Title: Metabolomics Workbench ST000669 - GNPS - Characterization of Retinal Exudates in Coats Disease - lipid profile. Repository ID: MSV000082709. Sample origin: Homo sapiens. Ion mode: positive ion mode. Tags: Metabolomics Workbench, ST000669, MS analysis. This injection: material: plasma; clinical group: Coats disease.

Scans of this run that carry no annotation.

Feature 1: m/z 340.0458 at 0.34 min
71.038 121
73.035 66
88.064 115
90.061 61
105.090 26
107.088 14
124.040 11
126.037 12
177.042 337
179.040 999
181.036 352
196.066 21
232.043 53
234.040 37
285.046 55
287.043 97
340.045 16

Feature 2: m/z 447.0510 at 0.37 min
80.950 122
96.921 315
104.991 232
135.007 110
164.948 87
191.040 250
222.904 260
224.903 158
244.952 670
246.950 999
249.059 171
254.829 108
270.796 134
271.100 112
278.003 90
328.751 98
329.023 98
330.760 185
331.003 148
344.987 101
364.865 346
386.981 107

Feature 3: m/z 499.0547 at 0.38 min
96.922 256
112.895 554
135.001 169
186.992 150
191.034 93
202.965 159
203.053 90
236.881 209
244.953 173
252.859 221
253.026 107
260.929 677
262.921 145
268.994 261
276.782 105
276.901 999
318.762 120
318.886 291
378.907 150
392.903 192
416.864 708
417.031 228

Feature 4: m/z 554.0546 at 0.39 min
112.897 692
114.894 280
136.940 238
186.991 286
218.946 270
226.106 269
244.955 327
252.855 374
260.928 660
262.921 339
269.010 407
276.901 239
278.897 489
298.025 406
308.184 229
318.878 280
389.977 309
390.038 232
411.968 715
468.922 226
471.912 624
493.961 999

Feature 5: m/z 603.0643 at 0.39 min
112.894 364
114.892 265
136.942 250
244.953 262
260.922 427
262.924 366
276.897 237
278.898 239
291.111 999
292.875 217
299.006 438
300.942 242
309.121 197
335.101 256
460.839 308
462.819 301
462.851 192
520.808 293
520.954 217
542.814 208
542.872 300
559.226 423

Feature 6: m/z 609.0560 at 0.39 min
112.895 705
114.892 567
136.939 453
254.856 400
269.000 497
270.827 414
276.897 629
280.896 999
284.974 698
292.873 670
294.870 649
300.943 609
302.945 499
362.952 363
440.905 491
444.906 527
445.027 370
466.938 477
468.746 527
510.769 455
526.897 563
604.910 368

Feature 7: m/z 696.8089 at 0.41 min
114.893 96
136.940 109
218.944 109
220.942 97
234.916 112
236.916 107
270.828 160
276.901 155
278.901 144
292.876 248
294.872 222
300.948 90
316.920 99
318.917 150
320.912 97
434.838 250
516.836 231
532.813 236
598.846 140
598.871 104
614.815 98
696.817 999

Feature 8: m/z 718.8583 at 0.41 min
112.896 146
136.940 127
218.943 124
234.917 68
276.902 324
292.875 606
300.946 214
316.919 157
374.880 59
398.921 78
440.907 179
456.881 362
464.951 69
472.853 90
480.927 85
522.910 72
538.883 467
554.857 323
562.927 107
620.886 199
636.862 93
718.861 999

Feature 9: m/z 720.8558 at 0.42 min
114.893 105
136.940 123
218.943 89
276.900 89
278.898 208
292.874 198
294.873 505
300.944 176
316.921 126
376.929 80
442.903 156
456.888 87
458.879 315
474.849 86
480.924 71
524.906 78
540.881 424
556.854 374
562.929 79
622.885 219
638.859 89
720.862 999

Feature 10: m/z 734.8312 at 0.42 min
112.895 100
136.939 116
218.943 115
234.917 75
276.901 165
292.875 680
300.945 125
308.850 50
316.920 176
374.875 57
398.923 93
440.912 63
456.880 300
472.855 250
480.926 96
538.883 202
554.859 541
570.830 160
578.904 84
636.860 289
652.833 59
734.832 999

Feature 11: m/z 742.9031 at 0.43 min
136.940 184
202.969 38
218.943 264
234.918 97
284.972 125
292.876 83
300.947 586
316.920 416
382.950 132
398.924 177
414.899 32
464.952 346
480.926 486
496.900 68
546.789 39
546.955 136
562.763 33
562.928 727
578.902 412
644.930 252
660.906 62
742.907 999

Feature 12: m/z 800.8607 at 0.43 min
136.939 92
218.942 100
234.916 93
276.900 238
292.874 325
300.946 180
316.919 170
332.892 77
440.908 148
456.881 227
464.952 103
472.855 75
480.924 123
522.908 178
538.883 388
554.856 103
562.928 73
620.886 287
636.854 210
702.887 210
718.860 123
800.867 999

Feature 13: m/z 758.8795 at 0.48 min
136.940 142
202.967 16
218.943 243
234.916 134
284.973 28
300.946 384
316.920 603
332.892 58
382.950 93
398.922 258
414.896 94
464.950 104
480.923 547
496.899 255
512.868 29
562.927 261
578.898 747
594.872 180
660.717 16
660.902 320
676.872 44
758.875 999

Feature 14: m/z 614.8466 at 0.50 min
136.939 849
138.939 567
176.874 629
178.873 563
234.919 680
236.914 558
292.870 501
316.924 603
318.916 668
332.894 392
334.891 600
336.902 359
356.852 480
358.854 671
416.893 726
454.826 437
456.829 814
456.878 376
516.868 999
554.818 516
554.847 680
614.846 903

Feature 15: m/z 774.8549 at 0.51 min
136.939 140
176.876 82
218.943 206
234.918 213
300.947 124
316.918 659
332.896 119
398.918 125
414.893 159
414.908 80
480.923 315
496.897 508
512.874 169
578.895 533
594.844 65
594.870 603
610.848 117
676.873 443
677.013 71
714.780 56
714.822 68
774.845 999

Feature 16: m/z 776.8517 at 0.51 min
136.942 133
176.875 128
218.940 101
234.914 99
316.919 449
318.922 171
340.873 245
400.920 108
498.891 265
498.913 155
515.091 114
520.869 131
580.906 398
596.868 540
612.855 178
618.838 125
657.153 401
678.877 238
716.768 124
716.815 563
717.071 202
776.852 999

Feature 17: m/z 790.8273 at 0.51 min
136.940 99
234.916 278
316.919 827
332.893 238
387.177 270
398.923 309
414.897 493
496.904 417
512.867 211
512.897 135
528.841 146
572.813 76
594.827 87
594.870 436
594.892 164
610.840 384
692.775 188
692.847 229
730.779 128
730.806 128
730.874 193
790.829 999

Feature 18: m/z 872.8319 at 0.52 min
234.924 19
316.912 44
316.928 22
332.896 178
414.903 137
425.137 999
480.951 54
496.889 177
496.927 82
512.872 28
578.906 59
594.862 89
594.887 60
654.755 125
676.834 64
692.866 97
812.787 139

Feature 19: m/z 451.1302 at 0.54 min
112.895 23
136.940 58
144.922 24
172.909 17
286.968 35
287.065 18
308.923 54
308.933 47
351.115 25
352.874 26
352.897 34
353.133 59
368.860 50
369.150 34
369.210 15
390.975 134
391.004 26
391.125 83
391.164 36
434.148 45
434.212 16
451.130 999

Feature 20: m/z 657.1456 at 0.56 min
136.942 37
160.900 40
360.943 79
389.027 123
394.905 173
415.207 149
416.885 43
425.112 122
425.134 993
427.135 208
437.170 65
437.194 600
439.208 66
453.165 999
455.170 111
498.881 93
535.083 48
595.092 76
596.801 25
596.840 204
597.261 51
621.227 52

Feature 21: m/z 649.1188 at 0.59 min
233.079 30
234.076 11
234.145 14
234.186 22
235.159 22
235.184 16
299.147 25
353.060 13
353.080 20
416.210 18
425.137 87
437.189 77
453.165 999
455.150 30
507.123 33
551.125 33
586.819 13
589.071 34
589.102 72
589.136 13
649.115 129

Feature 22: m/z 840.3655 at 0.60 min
425.134 274
426.137 250
453.166 934
454.169 999

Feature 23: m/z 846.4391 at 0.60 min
119.085 135
135.080 40
281.138 83
295.117 21
397.200 19
415.208 999
432.235 420
846.434 169

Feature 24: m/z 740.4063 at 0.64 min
291.114 15
325.047 12
326.084 999
425.139 11
426.138 14
453.167 145
454.170 25

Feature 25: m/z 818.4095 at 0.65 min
105.069 17
119.085 131
135.080 33
267.122 17
281.138 52
295.116 20
387.180 231
397.198 24
404.204 143
415.209 999
432.236 546
818.406 268

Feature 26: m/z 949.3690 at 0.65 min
437.187 66
453.163 999
475.145 14
518.189 15
535.132 13
535.167 253
867.323 29
867.353 24
867.396 46
889.296 15
889.350 66
889.384 15
949.359 302

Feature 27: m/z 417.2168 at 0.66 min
91.053 17
92.058 12
103.057 8
104.060 11
107.087 23
115.054 8
116.059 15
117.068 20
118.074 16
119.085 748
120.088 472
121.092 131
133.066 16
134.067 11
135.080 51
136.084 30
137.085 17
278.120 11
283.142 13
399.292 8
417.215 999

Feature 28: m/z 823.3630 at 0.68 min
409.160 152
415.212 11
416.217 14
435.799 13
437.191 999
453.165 91
823.369 300

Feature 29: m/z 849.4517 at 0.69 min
119.084 236
120.088 100
121.094 15
135.080 58
136.082 20
281.135 61
282.140 58
283.142 39
296.119 13
398.201 24
415.208 510
416.213 999
417.215 980
418.217 450
432.235 268
433.238 500
434.241 556
435.166 21
435.244 300
437.194 46
453.164 26
849.443 703

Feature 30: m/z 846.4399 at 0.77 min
119.086 119
135.080 31
281.138 66
295.118 15
397.200 14
415.209 999
432.236 367
846.437 131

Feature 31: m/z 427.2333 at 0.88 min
59.063 397
89.059 17
90.068 7
119.085 13
133.091 19
242.246 8
262.987 13
276.124 11
283.187 11
284.181 22
326.208 10
344.981 39
355.865 15
367.142 10
368.219 5
373.887 18
391.319 36
409.283 8
410.295 21
410.323 82
427.234 999

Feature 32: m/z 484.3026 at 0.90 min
88.113 479
135.116 13
137.131 14
273.226 17
279.228 24
283.173 15
291.233 23
315.235 22
319.258 14
331.281 12
333.286 13
367.274 23
371.334 18
385.346 23
389.336 42
395.332 24
403.358 164
413.342 140
431.353 289
449.360 276
467.369 250
484.305 999

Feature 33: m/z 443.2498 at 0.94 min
59.062 431
95.084 17
119.083 78
147.116 55
244.988 17
257.004 42
263.123 29
264.120 30
272.058 27
275.020 30
322.984 40
323.192 17
339.007 48
357.020 42
360.949 58
382.206 70
382.974 36
389.304 16
389.339 158
407.351 75
425.361 59
443.250 999

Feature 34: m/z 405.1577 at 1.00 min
105.065 13
105.074 52
119.083 42
122.064 56
133.059 29
133.068 137
157.104 64
175.016 83
231.073 39
293.028 44
332.135 46
337.169 105
337.183 70
349.096 671
388.190 326
405.161 999

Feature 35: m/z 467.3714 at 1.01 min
133.070 51
135.118 90
181.097 134
265.217 120
287.193 56
291.228 94
316.103 229
319.228 59
347.132 82
387.330 109
403.351 89
407.127 67
407.163 134
413.327 397
413.347 221
431.340 306
431.358 145
432.330 69
449.345 226
449.370 172
450.143 78
467.373 999

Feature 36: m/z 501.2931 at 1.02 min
59.063 134
102.125 36
103.131 18
119.084 26
133.064 21
179.005 12
203.106 8
215.137 8
239.174 13
347.927 15
358.963 21
360.264 42
415.220 17
419.157 17
419.207 23
441.124 29
441.178 23
445.146 17
466.337 18
483.386 61
484.359 101
501.296 999

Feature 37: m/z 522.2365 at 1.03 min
105.070 14
260.991 56
265.108 13
337.022 106
385.165 12
393.085 386
449.147 999
466.177 24
467.166 12
505.215 180
522.237 172

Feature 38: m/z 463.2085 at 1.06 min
59.064 977
119.087 97
221.151 264
365.144 339
386.306 261
403.206 89
410.306 539
422.179 942
427.325 92
445.328 281
446.115 94
446.332 999

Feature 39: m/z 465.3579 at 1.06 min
59.062 131
133.066 155
153.063 105
159.114 104
187.110 110
217.156 63
291.223 73
337.175 113
337.187 78
404.994 257
405.043 57
405.159 908
405.187 143
405.218 171
411.322 144
421.010 58
429.320 98
429.343 147
430.353 88
447.357 674
448.189 90
465.359 999

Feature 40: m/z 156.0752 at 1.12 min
54.038 93
56.051 198
68.051 22
81.047 130
82.053 112
83.063 388
93.045 330
95.063 26
110.073 999
156.077 815

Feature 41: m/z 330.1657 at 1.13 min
65.040 20
91.055 693
121.029 27
149.023 999
165.127 12
205.085 341
239.069 58
272.253 11
289.154 26
313.142 492
313.206 16
313.220 11
313.247 12

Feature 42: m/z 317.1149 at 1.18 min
68.058 27
81.070 30
96.089 33
97.106 33
98.974 99
166.171 43
194.965 139
196.950 225
214.955 32
236.249 119
246.224 52
246.238 35
254.251 35
256.964 999
257.971 107
264.239 193
274.979 230
281.238 56
282.248 274
282.264 65
300.260 227
317.117 362

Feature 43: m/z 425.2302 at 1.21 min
59.062 63
88.112 145
99.042 103
119.083 34
133.063 999
135.079 144
157.099 52
177.129 55
233.115 31
249.101 65
291.159 859
352.080 271
407.360 42
408.155 125
408.324 125

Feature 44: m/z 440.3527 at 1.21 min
59.062 6
73.066 6
88.112 27
89.060 74
102.131 58
115.077 15
119.084 23
133.067 12
133.087 207
177.107 76
177.114 19
185.186 49
229.215 60
273.146 35
283.158 54
283.179 142
405.323 14
423.233 15
423.312 116
423.334 549
440.351 999

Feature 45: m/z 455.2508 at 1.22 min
59.062 999
59.084 27
59.092 18
119.087 52
291.251 40
395.341 24
419.343 73
455.248 812

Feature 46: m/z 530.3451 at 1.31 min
59.063 48
88.113 374
103.041 31
133.099 34
203.180 34
249.108 28
263.239 49
269.222 40
279.231 120
281.248 188
297.245 33
299.258 76
317.270 132
330.278 38
369.265 33
389.268 605
415.207 38
477.391 72
495.419 42
513.277 35
513.413 62
530.337 999

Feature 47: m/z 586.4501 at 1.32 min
89.061 35
131.066 8
133.085 77
177.112 29
221.140 7
265.167 9
274.270 7
287.261 7
309.182 15
353.214 7
371.231 9
415.249 210
420.080 5
526.357 8
527.218 8
551.358 6
551.407 6
569.390 16
569.422 111
586.448 999

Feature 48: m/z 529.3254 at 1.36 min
59.062 78
59.077 12
89.062 15
123.116 9
213.149 23
221.146 24
280.238 40
388.290 86
409.165 48
469.211 9
469.296 39
494.393 35
512.407 36
529.327 999

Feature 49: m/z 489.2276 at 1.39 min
59.062 417
59.072 78
119.084 218
119.094 45
120.084 29
133.066 47
133.095 16
135.078 142
369.155 26
416.209 236
416.221 299
418.369 83
472.254 118
472.281 340
489.227 999

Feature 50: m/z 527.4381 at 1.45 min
59.062 307
104.107 85
105.109 26
161.019 45
184.075 30
219.174 66
337.275 36
338.260 29
338.274 66
386.276 156
423.247 36
424.252 103
425.148 43
426.154 49
455.189 23
467.271 145
468.275 843
509.279 63
510.385 22
510.411 36
525.634 36
527.435 999

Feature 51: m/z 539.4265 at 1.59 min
81.071 42
101.062 38
121.104 31
125.097 42
260.133 30
372.296 126
374.288 54
391.344 55
391.359 19
405.373 75
418.950 19
467.383 101
468.400 101
485.401 216
486.396 103
503.398 393
503.414 94
504.408 331
504.433 21
521.416 999
522.424 310
539.435 594

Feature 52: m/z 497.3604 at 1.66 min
86.097 39
104.107 202
105.110 63
124.999 67
166.062 19
184.073 999
185.076 324
258.108 21
313.274 15
314.277 49
420.257 25
479.330 395
495.754 32

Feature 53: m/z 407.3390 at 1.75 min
59.062 267
88.118 299
133.087 551
149.024 243
149.045 97
177.109 185
224.055 476
239.144 999
239.154 723
257.246 255
282.033 267
282.061 134
317.127 212
347.186 574
347.214 148

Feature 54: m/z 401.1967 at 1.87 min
59.062 9
69.073 10
97.104 23
120.087 13
214.949 34
228.194 26
281.170 82
296.958 85
319.204 41
335.285 16
335.303 16
341.181 128
341.189 21
342.277 21
352.314 120
359.184 22
383.292 11
384.263 34
384.330 23
384.348 50
401.194 999

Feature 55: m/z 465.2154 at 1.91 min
119.086 97
129.069 30
131.085 33
165.048 38
167.060 39
197.073 130
208.127 33
213.051 28
220.125 317
223.152 86
225.065 46
235.147 999
237.164 334
259.014 33
281.110 76
299.112 40
313.134 118
331.144 469
405.185 48
412.346 32
430.339 66
448.346 47

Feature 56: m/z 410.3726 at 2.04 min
59.063 429
149.022 135
375.247 47
410.370 999

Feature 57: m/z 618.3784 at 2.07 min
88.113 275
119.084 6
531.271 22
618.373 999

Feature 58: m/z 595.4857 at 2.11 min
184.073 264
185.120 18
277.217 66
391.354 52
405.384 159
435.349 55
453.179 84
481.043 29
513.197 119
535.186 509
553.177 124
559.454 62
559.473 447
560.454 305
560.479 62
577.484 999
578.476 63
593.536 128
595.487 613

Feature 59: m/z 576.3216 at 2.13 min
88.083 9
88.113 231
119.085 120
133.064 22
235.143 10
263.126 40
307.117 10
397.198 34
411.178 12
411.195 6
433.153 8
516.359 13
531.273 198
574.489 11
576.320 999

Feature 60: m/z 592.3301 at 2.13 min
59.061 201
60.065 92
102.126 66
104.107 91
277.210 65
279.230 134
295.184 173
339.235 57
389.327 122
461.363 174
473.258 169
495.070 372
531.274 280
532.310 63
532.340 422
534.348 161
536.102 81
539.431 72
539.448 81
551.422 55
557.450 999
575.458 411

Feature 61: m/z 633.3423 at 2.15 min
59.062 35
102.128 457
103.085 28
103.132 124
295.194 30
300.251 40
355.227 30
377.192 88
453.183 108
471.184 40
513.190 27
513.212 29
513.321 24
551.417 66
571.154 23
573.412 999
591.407 87
591.434 83
597.460 38
615.419 24
616.171 210
616.521 60

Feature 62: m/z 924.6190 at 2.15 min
133.085 19
195.122 353
377.323 579
394.350 999
510.352 15
531.266 78
540.310 11
548.296 25
608.282 12
864.560 11
924.614 142

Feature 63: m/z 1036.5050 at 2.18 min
119.086 45
133.065 12
235.146 12
263.126 21
307.117 21
397.198 63
411.179 32
489.217 13
531.272 999
548.298 448
1036.500 347
